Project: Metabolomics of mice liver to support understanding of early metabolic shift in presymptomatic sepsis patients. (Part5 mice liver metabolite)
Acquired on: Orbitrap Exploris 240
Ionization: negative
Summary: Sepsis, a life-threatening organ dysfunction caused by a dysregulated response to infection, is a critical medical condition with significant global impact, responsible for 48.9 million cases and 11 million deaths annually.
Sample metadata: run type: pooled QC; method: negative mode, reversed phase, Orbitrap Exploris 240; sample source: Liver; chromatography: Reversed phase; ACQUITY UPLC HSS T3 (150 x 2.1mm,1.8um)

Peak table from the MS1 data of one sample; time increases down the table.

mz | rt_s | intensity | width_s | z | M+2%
358.071 | 281 | 8.8e4 | 3 | - | -
199.899 | 281 | 1.2e5 | 24 | - | -
236.929 | 281 | 8.0e4 | 25 | - | -
332.147 | 281 | 4.4e4 | 4 | - | -
580.274 | 282 | 1.8e5 | 3 | - | -
263.071 | 282 | 4.6e4 | 3 | - | -
245.060 | 282 | 4.0e4 | 3 | - | -
336.859 | 283 | 2.6e5 | 26 | - | -
258.182 | 283 | 1.3e5 | 3 | - | -
231.871 | 283 | 1.0e5 | 25 | - | -
275.880 | 283 | 5.5e4 | 24 | - | -
178.880 | 283 | 5.1e4 | 4 | - | -
162.893 | 283 | 4.9e4 | 19 | - | -
185.884 | 283 | 3.9e4 | 26 | - | -
229.874 | 283 | 2.6e5 | 25 | - | -
180.900 | 283 | 2.3e5 | 25 | - | -
157.872 | 283 | 2.3e5 | 16 | - | -
304.151 | 283 | 1.1e5 | 3 | - | -
338.859 | 283 | 7.3e4 | 26 | - | -
159.869 | 283 | 6.5e4 | 8 | - | -
126.881 | 284 | 2.1e5 | 25 | - | -
136.910 | 284 | 2.0e5 | 25 | - | -
170.871 | 284 | 1.9e5 | 25 | - | -
161.045 | 284 | 1.4e5 | 4 | - | -
172.868 | 284 | 1.4e5 | 25 | - | -
128.878 | 284 | 1.3e5 | 25 | - | -
187.861 | 284 | 1.3e5 | 14 | - | -
189.858 | 284 | 8.8e4 | 15 | - | -
249.934 | 284 | 8.2e4 | 3 | - | -
197.890 | 284 | 8.2e4 | 24 | - | -
153.900 | 284 | 6.8e4 | 24 | - | -
201.088 | 284 | 6.1e4 | 3 | - | -
259.962 | 284 | 4.6e4 | 3 | - | -
285.909 | 284 | 4.4e4 | 25 | - | -
366.029 | 285 | 2.7e5 | 3 | - | -
292.167 | 285 | 2.7e5 | 3 | 1 | -
376.057 | 285 | 2.3e5 | 3 | - | -
187.109 | 285 | 1.7e5 | 3 | - | -
249.091 | 285 | 1.2e5 | 3 | - | -
331.060 | 285 | 9.0e4 | 3 | - | -
368.026 | 285 | 8.9e4 | 3 | - | -
168.836 | 285 | 6.9e4 | 26 | - | -
333.060 | 285 | 4.9e4 | 3 | - | -
357.997 | 285 | 2.0e5 | 3 | - | -
185.845 | 286 | 1.0e5 | 10 | - | -
193.877 | 286 | 6.4e4 | 14 | - | -
302.135 | 286 | 4.6e4 | 4 | - | -
238.858 | 287 | 8.5e4 | 15 | - | -
301.131 | 288 | 1.3e5 | 3 | - | -
231.099 | 288 | 5.6e4 | 3 | - | -
274.141 | 288 | 4.3e4 | 3 | - | -
461.910 | 288 | 1.6e5 | 3 | - | -
436.969 | 288 | 9.9e4 | 3 | - | -
481.967 | 288 | 6.9e4 | 3 | - | -
471.938 | 288 | 6.9e4 | 3 | - | -
426.940 | 288 | 6.1e4 | 3 | - | -
499.883 | 288 | 5.9e4 | 3 | - | -
497.886 | 288 | 5.8e4 | 3 | - | -
212.882 | 288 | 4.0e4 | 26 | - | -
286.189 | 290 | 1.6e5 | 3 | - | -
328.828 | 290 | 4.4e4 | 24 | - | -
219.845 | 290 | 2.4e5 | 25 | - | -
210.885 | 290 | 4.4e4 | 25 | - | -
309.109 | 291 | 1.2e5 | 3 | - | -
453.786 | 291 | 6.2e4 | 26 | - | -
148.879 | 292 | 1.0e5 | 13 | - | -
277.087 | 292 | 6.7e4 | 4 | - | -
199.805 | 292 | 4.8e4 | 22 | - | -
230.843 | 292 | 4.8e4 | 11 | - | -
223.902 | 292 | 9.6e4 | 24 | - | -
293.885 | 292 | 9.1e4 | 14 | - | -
123.878 | 292 | 7.7e4 | 13 | - | -
656.715 | 292 | 6.4e4 | 13 | - | -
179.021 | 292 | 6.2e4 | 2 | - | -
345.178 | 292 | 5.4e4 | 5 | - | -
242.887 | 292 | 4.6e4 | 13 | - | -
211.918 | 293 | 1.9e5 | 23 | - | -
161.850 | 293 | 1.7e5 | 20 | - | -
116.929 | 293 | 1.7e5 | 36 | - | -
163.847 | 293 | 1.7e5 | 21 | - | -
209.834 | 293 | 1.6e5 | 13 | - | -
123.902 | 293 | 1.4e5 | 24 | - | -
238.875 | 293 | 1.2e5 | 22 | - | -
187.873 | 293 | 1.0e5 | 23 | - | -
173.926 | 293 | 1.0e5 | 13 | - | -
144.923 | 293 | 9.7e4 | 14 | - | -
179.936 | 293 | 8.9e4 | 26 | - | -
153.913 | 293 | 8.7e4 | 24 | - | -
465.787 | 293 | 8.7e4 | 26 | - | -
133.907 | 293 | 8.0e4 | 11 | - | -
228.846 | 293 | 7.9e4 | 13 | - | -
283.856 | 293 | 7.8e4 | 11 | - | -
248.904 | 293 | 7.7e4 | 24 | - | -
303.913 | 293 | 7.4e4 | 24 | - | -
189.870 | 293 | 7.1e4 | 23 | - | -
119.907 | 293 | 6.7e4 | 4 | - | -
165.844 | 293 | 6.3e4 | 13 | - | -
91.912 | 293 | 6.1e4 | 26 | - | -
265.890 | 293 | 5.8e4 | 11 | - | -
275.919 | 293 | 5.7e4 | 17 | - | -
213.915 | 293 | 5.6e4 | 22 | - | -
143.884 | 293 | 5.3e4 | 21 | - | -
141.912 | 293 | 5.2e4 | 23 | - | -
352.854 | 293 | 5.1e4 | 24 | - | -
122.894 | 293 | 4.5e4 | 18 | - | -
240.872 | 293 | 4.5e4 | 17 | - | -
157.899 | 293 | 4.0e4 | 12 | - | -
285.853 | 293 | 3.9e4 | 13 | - | -
376.067 | 294 | 8.6e4 | 3 | - | -
252.916 | 294 | 5.9e4 | 24 | - | -
371.990 | 295 | 2.4e5 | 3 | - | -
568.139 | 295 | 9.6e4 | 3 | - | -
162.042 | 295 | 7.1e4 | 3 | - | -
358.047 | 295 | 5.6e4 | 3 | - | -
387.225 | 295 | 4.1e4 | 3 | - | -
361.961 | 296 | 2.7e5 | 4 | - | -
351.932 | 296 | 2.4e5 | 3 | 1 | 56
341.060 | 296 | 1.9e5 | 3 | - | -
227.067 | 296 | 1.5e5 | 3 | - | -
326.830 | 296 | 1.3e5 | 25 | - | -
363.958 | 296 | 8.7e4 | 3 | - | -
273.073 | 296 | 6.4e4 | 3 | - | -
251.104 | 297 | 1.9e5 | 3 | - | -
396.026 | 297 | 7.7e4 | 3 | - | -
710.468 | 297 | 6.2e4 | 2 | - | -
385.997 | 297 | 5.3e4 | 3 | - | -
289.934 | 297 | 4.1e4 | 13 | - | -
297.827 | 297 | 4.0e4 | 24 | - | -
221.842 | 297 | 1.7e5 | 25 | - | -
213.873 | 297 | 9.2e4 | 13 | - | -
227.905 | 297 | 6.7e4 | 13 | - | -
279.906 | 297 | 4.4e4 | 13 | - | -
259.816 | 297 | 4.2e4 | 21 | - | -
129.867 | 298 | 1.2e5 | 23 | - | -
197.808 | 298 | 1.2e5 | 23 | - | -
167.928 | 298 | 1.1e5 | 23 | - | -
255.822 | 298 | 1.0e5 | 24 | - | -
195.811 | 298 | 9.1e4 | 23 | - | -
201.889 | 298 | 7.8e4 | 13 | - | -
229.902 | 298 | 4.4e4 | 22 | - | -
267.848 | 298 | 4.1e4 | 24 | - | -
476.094 | 300 | 1.6e5 | 3 | - | -
665.344 | 300 | 7.9e4 | 3 | - | -
653.156 | 300 | 5.0e4 | 3 | - | -
346.047 | 300 | 2.8e5 | 3 | - | -
336.018 | 300 | 2.5e5 | 3 | - | -
320.092 | 300 | 2.4e5 | 3 | - | -
325.989 | 300 | 2.4e5 | 3 | - | -
327.986 | 300 | 1.3e5 | 3 | - | -
182.897 | 300 | 8.4e4 | 25 | - | -
248.887 | 300 | 7.5e4 | 24 | - | -
338.015 | 300 | 6.4e4 | 3 | - | -
301.049 | 300 | 5.2e4 | 3 | - | -
149.887 | 300 | 4.9e4 | 9 | - | -
207.919 | 300 | 4.9e4 | 24 | - | -
286.188 | 301 | 2.3e5 | 3 | - | -
240.855 | 301 | 5.8e4 | 9 | - | -
543.120 | 302 | 1.3e5 | 3 | - | -
245.096 | 302 | 8.7e4 | 3 | - | -
465.104 | 302 | 8.5e4 | 2 | - | -
396.141 | 302 | 1.8e5 | 3 | - | -
756.485 | 302 | 1.7e5 | 3 | - | -
348.018 | 302 | 9.1e4 | 2 | - | -
358.047 | 302 | 8.0e4 | 2 | - | -
359.055 | 302 | 5.2e4 | 3 | - | -
589.074 | 303 | 2.6e5 | 3 | - | -
571.132 | 303 | 2.5e5 | 2 | - | -
557.137 | 303 | 1.8e5 | 2 | - | -
588.066 | 303 | 1.6e5 | 3 | - | -
649.148 | 303 | 1.5e5 | 2 | - | -
135.032 | 303 | 1.5e5 | 3 | - | -
335.061 | 303 | 1.5e5 | 3 | - | -
232.931 | 303 | 1.3e5 | 9 | 1 | -
431.063 | 303 | 1.2e5 | 3 | - | -
339.838 | 303 | 8.3e4 | 13 | - | -
205.035 | 303 | 8.3e4 | 3 | - | -
383.042 | 303 | 7.3e4 | 3 | - | -
363.134 | 303 | 7.0e4 | 3 | - | -
408.002 | 303 | 7.0e4 | 3 | - | -
175.942 | 303 | 6.4e4 | 6 | - | -
229.937 | 303 | 6.4e4 | 6 | - | -
157.931 | 303 | 5.6e4 | 5 | - | -
185.947 | 303 | 5.4e4 | 6 | - | -
414.945 | 303 | 5.3e4 | 5 | - | -
466.923 | 303 | 4.8e4 | 4 | - | -
135.029 | 303 | 4.5e4 | 3 | - | -
431.909 | 303 | 3.9e4 | 4 | - | -
427.915 | 304 | 1.1e5 | 4 | - | -
366.998 | 304 | 1.0e5 | 4 | - | -
145.051 | 304 | 9.0e4 | 3 | - | -
512.929 | 304 | 8.1e4 | 4 | - | -
395.932 | 304 | 6.0e4 | 6 | - | -
624.043 | 304 | 4.0e4 | 3 | - | -
401.967 | 304 | 2.8e5 | 5 | 1 | 28
429.912 | 304 | 1.0e5 | 4 | - | -
459.997 | 304 | 5.9e4 | 3 | - | -
389.943 | 304 | 4.2e4 | 4 | - | -
272.162 | 305 | 1.3e5 | 3 | - | -
679.080 | 306 | 1.1e5 | 3 | - | -
647.143 | 306 | 5.7e4 | 3 | - | -
681.082 | 306 | 5.1e4 | 2 | - | -
267.099 | 306 | 1.4e5 | 3 | - | -
220.065 | 306 | 7.3e4 | 3 | - | -
329.183 | 307 | 8.1e4 | 2 | - | -
324.168 | 307 | 7.1e4 | 3 | - | -
282.084 | 307 | 6.7e4 | 3 | - | -
227.905 | 307 | 5.4e4 | 7 | - | -
237.934 | 307 | 5.1e4 | 11 | - | -
325.990 | 308 | 2.9e5 | 3 | - | -
346.046 | 308 | 2.7e5 | 3 | - | -
327.986 | 308 | 1.7e5 | 3 | - | -
506.274 | 308 | 1.4e5 | 3 | - | -
202.072 | 308 | 1.3e5 | 3 | 1 | -
330.167 | 308 | 1.0e5 | 3 | - | -
257.819 | 308 | 9.9e4 | 25 | - | -
338.015 | 308 | 9.1e4 | 2 | - | -
432.124 | 308 | 8.9e4 | 3 | - | -
332.032 | 308 | 7.1e4 | 3 | - | -
361.155 | 308 | 6.1e4 | 3 | - | -
301.050 | 308 | 4.7e4 | 3 | - | -
278.115 | 309 | 1.6e5 | 3 | - | -
219.863 | 309 | 1.1e5 | 14 | - | -
294.110 | 309 | 9.2e4 | 3 | - | -
237.088 | 309 | 6.3e4 | 3 | - | -
376.066 | 309 | 4.4e4 | 3 | - | -
187.873 | 310 | 7.5e4 | 14 | - | -
536.113 | 310 | 6.9e4 | 3 | - | -
228.846 | 310 | 5.8e4 | 13 | - | -
235.082 | 310 | 1.8e5 | 3 | - | -
255.822 | 310 | 1.0e5 | 25 | - | -
283.856 | 310 | 4.3e4 | 13 | - | -
554.720 | 310 | 4.2e4 | 23 | - | -
251.079 | 311 | 2.5e5 | 3 | - | -
138.056 | 311 | 1.7e5 | 3 | - | -
385.972 | 311 | 1.1e5 | 3 | - | -
375.943 | 311 | 9.9e4 | 3 | - | -
511.793 | 311 | 9.7e4 | 16 | 1 | -
316.939 | 311 | 7.7e4 | 3 | - | -
326.968 | 311 | 6.3e4 | 2 | - | -
306.911 | 311 | 5.4e4 | 3 | - | -
377.940 | 311 | 5.3e4 | 3 | - | -
308.908 | 311 | 4.4e4 | 3 | - | -
251.104 | 312 | 2.5e5 | 3 | - | -
485.285 | 312 | 1.4e5 | 3 | - | -
533.204 | 312 | 1.2e5 | 3 | - | -
223.902 | 312 | 7.6e4 | 15 | - | -
357.226 | 312 | 7.1e4 | 3 | - | -
386.205 | 312 | 6.0e4 | 2 | - | -
210.885 | 312 | 5.5e4 | 16 | - | -
213.873 | 312 | 5.3e4 | 14 | - | -
189.870 | 312 | 5.1e4 | 14 | - | -
197.902 | 313 | 2.1e5 | 15 | - | -
157.872 | 313 | 1.5e5 | 15 | - | -
161.850 | 313 | 1.4e5 | 14 | - | -
163.847 | 313 | 1.4e5 | 13 | - | -
209.834 | 313 | 1.1e5 | 12 | - | -
129.867 | 313 | 9.3e4 | 14 | - | -
195.811 | 313 | 8.3e4 | 14 | - | -
199.899 | 313 | 7.8e4 | 15 | - | -
201.889 | 313 | 7.0e4 | 12 | - | -
293.885 | 313 | 6.8e4 | 14 | - | -
303.913 | 313 | 6.7e4 | 14 | - | -
265.851 | 313 | 6.4e4 | 16 | - | -
360.071 | 313 | 3.9e4 | 4 | - | -
308.125 | 314 | 1.8e5 | 3 | - | -
197.808 | 314 | 9.8e4 | 14 | - | -
179.936 | 314 | 6.8e4 | 16 | - | -
91.912 | 314 | 6.0e4 | 14 | - | -
252.916 | 314 | 5.1e4 | 14 | - | -
199.805 | 314 | 4.8e4 | 14 | - | -
230.843 | 314 | 4.3e4 | 13 | - | -
311.974 | 314 | 2.5e5 | 3 | - | -
313.971 | 314 | 1.3e5 | 3 | - | -
371.071 | 314 | 1.1e5 | 3 | - | -
323.999 | 314 | 8.9e4 | 3 | - | -
287.034 | 314 | 6.6e4 | 3 | - | -
286.026 | 314 | 6.2e4 | 3 | - | -
239.903 | 315 | 2.1e5 | 27 | - | -
248.887 | 315 | 8.5e4 | 15 | - | -
316.801 | 315 | 4.2e4 | 13 | - | -
281.114 | 316 | 8.9e4 | 3 | - | -
240.855 | 316 | 6.1e4 | 25 | - | -
328.827 | 316 | 5.0e4 | 15 | - | -
238.875 | 316 | 9.2e4 | 14 | - | -
538.165 | 316 | 6.9e4 | 2 | - | -
125.899 | 316 | 4.6e4 | 42 | - | -
460.205 | 317 | 8.1e4 | 3 | - | -
148.879 | 317 | 6.7e4 | 14 | - | -
123.878 | 317 | 5.6e4 | 13 | - | -
344.183 | 318 | 1.4e5 | 3 | - | -
375.968 | 318 | 1.2e5 | 3 | - | -
396.026 | 318 | 1.1e5 | 3 | - | -
385.997 | 318 | 1.1e5 | 3 | - | -
377.965 | 318 | 7.5e4 | 3 | - | -
360.062 | 319 | 2.5e5 | 3 | - | -
350.034 | 319 | 2.2e5 | 3 | - | -
321.985 | 319 | 2.1e5 | 3 | - | -
359.958 | 319 | 1.9e5 | 3 | - | -
332.014 | 319 | 1.4e5 | 3 | - | -
352.030 | 319 | 9.7e4 | 3 | - | -
531.222 | 319 | 8.4e4 | 3 | - | -
340.005 | 319 | 1.8e5 | 3 | - | -
342.002 | 319 | 1.3e5 | 3 | - | -
400.231 | 319 | 5.9e4 | 3 | - | -
315.065 | 319 | 5.8e4 | 3 | - | -
341.012 | 319 | 5.4e4 | 3 | - | -
487.279 | 319 | 5.3e4 | 2 | - | -
372.964 | 320 | 1.6e5 | 3 | - | -
351.056 | 320 | 1.5e5 | 3 | - | -
621.063 | 320 | 8.5e4 | 2 | - | -
346.162 | 320 | 5.8e4 | 3 | - | -
445.907 | 320 | 5.4e4 | 3 | - | -
527.916 | 320 | 5.4e4 | 3 | - | -
417.962 | 321 | 2.4e5 | 3 | 1 | 32
295.094 | 321 | 2.1e5 | 3 | - | -
482.918 | 321 | 1.3e5 | 3 | - | -
151.027 | 321 | 1.1e5 | 3 | - | -
277.083 | 321 | 9.5e4 | 3 | - | -
360.073 | 321 | 7.7e4 | 3 | - | -
290.118 | 321 | 6.8e4 | 2 | - | -
443.910 | 321 | 5.7e4 | 3 | - | -
411.927 | 321 | 4.9e4 | 3 | - | -
423.997 | 321 | 4.5e4 | 3 | - | -
344.077 | 321 | 3.9e4 | 3 | - | -
484.919 | 321 | 3.9e4 | 3 | - | -
292.131 | 321 | 2.5e5 | 3 | - | -
309.109 | 321 | 2.0e5 | 3 | - | -
131.035 | 321 | 1.5e5 | 3 | - | -
255.900 | 321 | 5.5e4 | 3 | - | -
316.151 | 321 | 4.6e4 | 3 | - | -
265.929 | 321 | 4.4e4 | 3 | - | -
275.957 | 321 | 4.0e4 | 3 | - | -
721.401 | 322 | 1.8e5 | 3 | 1 | -
288.145 | 322 | 5.2e4 | 3 | - | -
183.848 | 323 | 1.6e5 | 10 | - | -
185.845 | 323 | 1.0e5 | 27 | - | -
312.095 | 323 | 6.8e4 | 3 | - | -
330.167 | 323 | 4.1e4 | 3 | - | -
301.131 | 323 | 4.0e4 | 3 | - | -
219.845 | 323 | 2.7e5 | 10 | - | -
335.065 | 323 | 1.1e5 | 3 | - | -
238.858 | 323 | 8.9e4 | 25 | - | -
390.954 | 323 | 4.4e4 | 3 | - | -
292.167 | 324 | 1.6e5 | 3 | - | -
136.863 | 324 | 1.2e5 | 10 | - | -
153.900 | 324 | 7.8e4 | 10 | - | -
378.134 | 324 | 7.1e4 | 3 | - | -
213.873 | 325 | 6.0e4 | 9 | - | -
231.871 | 325 | 9.3e4 | 10 | - | -
267.848 | 325 | 4.4e4 | 8 | - | -
144.067 | 326 | 1.4e5 | 3 | - | -
389.984 | 326 | 1.2e5 | 3 | - | -
400.013 | 326 | 9.4e4 | 3 | - | -
410.042 | 326 | 7.9e4 | 3 | - | -
391.982 | 326 | 7.5e4 | 3 | - | -
288.989 | 326 | 6.1e4 | 3 | - | -
278.960 | 326 | 6.0e4 | 3 | - | -
359.958 | 326 | 5.2e4 | 3 | - | -
233.861 | 326 | 4.4e4 | 10 | - | -
161.850 | 327 | 1.5e5 | 8 | - | -
163.847 | 327 | 1.5e5 | 9 | - | -
233.097 | 327 | 1.4e5 | 3 | - | -
197.808 | 327 | 1.3e5 | 9 | - | -
209.834 | 327 | 1.3e5 | 9 | - | -
123.902 | 327 | 1.1e5 | 10 | - | -
238.875 | 327 | 1.1e5 | 8 | - | -
148.879 | 327 | 1.1e5 | 8 | - | -
129.867 | 327 | 1.0e5 | 9 | - | -
195.811 | 327 | 9.7e4 | 9 | - | -
201.889 | 327 | 9.1e4 | 9 | - | -
223.902 | 327 | 8.9e4 | 9 | - | -
357.962 | 327 | 8.8e4 | 3 | - | -
187.873 | 327 | 8.6e4 | 9 | - | -
228.846 | 327 | 7.8e4 | 8 | - | -
441.053 | 327 | 7.6e4 | 2 | - | -
389.187 | 327 | 7.3e4 | 3 | - | -
119.908 | 327 | 6.5e4 | 8 | - | -
321.985 | 327 | 6.2e4 | 3 | - | -
451.082 | 327 | 5.9e4 | 3 | - | -
224.896 | 327 | 5.7e4 | 7 | - | -
199.805 | 327 | 5.5e4 | 9 | - | -
243.890 | 327 | 5.0e4 | 25 | - | -
352.854 | 327 | 4.7e4 | 6 | - | -
211.918 | 327 | 2.4e5 | 10 | - | -
307.856 | 327 | 1.6e5 | 10 | - | -
167.928 | 327 | 1.1e5 | 10 | - | -
219.863 | 327 | 1.1e5 | 9 | - | -
134.988 | 327 | 9.0e4 | 60 | - | -
274.141 | 327 | 8.0e4 | 3 | - | -
258.916 | 327 | 7.7e4 | 25 | - | -
133.907 | 327 | 7.5e4 | 10 | - | -
213.915 | 327 | 7.3e4 | 8 | - | -
293.885 | 327 | 7.0e4 | 8 | - | -
91.912 | 327 | 6.5e4 | 11 | - | -
656.715 | 327 | 6.5e4 | 7 | 1 | -
248.904 | 327 | 6.5e4 | 10 | - | -
189.870 | 327 | 5.3e4 | 10 | - | -
203.886 | 327 | 5.0e4 | 8 | - | -
234.924 | 327 | 4.9e4 | 9 | - | -
283.856 | 327 | 4.6e4 | 8 | - | -
